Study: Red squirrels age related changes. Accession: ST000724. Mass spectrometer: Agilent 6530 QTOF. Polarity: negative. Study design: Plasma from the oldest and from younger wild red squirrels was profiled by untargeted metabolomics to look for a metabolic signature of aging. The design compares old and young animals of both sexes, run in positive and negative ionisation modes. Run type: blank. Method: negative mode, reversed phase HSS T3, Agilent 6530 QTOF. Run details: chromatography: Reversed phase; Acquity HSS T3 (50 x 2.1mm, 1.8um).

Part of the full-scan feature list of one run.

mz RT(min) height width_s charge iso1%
451.342 22.62 7.6e3 7 1 37
289.195 22.62 6.0e3 3 - -
507.437 22.62 5.9e3 3 - -
817.584 22.62 5.7e3 3 - -
844.571 22.62 5.2e3 2 - -
609.368 22.62 5.2e3 3 - -
648.372 22.62 3.5e3 4 - -
611.366 22.62 2.9e3 5 - -
440.151 22.62 2.8e3 6 - -
473.321 22.62 2.1e3 6 - -
912.564 22.62 1.9e3 5 1 64
764.522 22.62 1.8e3 5 - -
607.360 22.62 1.6e3 4 - -
433.288 22.62 1.5e3 4 - -
153.868 22.62 1.4e3 9 - -
727.435 22.62 1.4e3 5 1 72
720.416 22.62 1.4e3 5 - -
669.406 22.62 1.4e3 3 - -
430.126 22.62 1.3e3 3 - -
389.193 22.63 6.6e3 4 1 25
597.411 22.63 6.4e3 3 1 35
325.187 22.63 5.9e3 8 - -
426.172 22.63 5.5e3 6 1 36
369.241 22.63 5.3e3 5 - -
485.376 22.63 5.2e3 4 - -
134.893 22.63 4.7e3 12 - -
379.158 22.63 4.2e3 4 1 32
819.577 22.63 3.1e3 2 1 60
722.421 22.63 2.4e3 6 1 46
665.401 22.63 2.2e3 3 - -
726.450 22.63 2.1e3 5 - -
494.390 22.63 2.0e3 6 - -
368.171 22.63 1.8e3 4 - -
588.376 22.63 1.8e3 3 - -
912.557 22.63 1.8e3 6 1 70
457.180 22.63 1.7e3 4 - -
668.411 22.63 1.7e3 3 - -
752.462 22.63 1.6e3 3 1 57
482.344 22.63 1.5e3 5 - -
857.537 22.63 1.5e3 2 - -
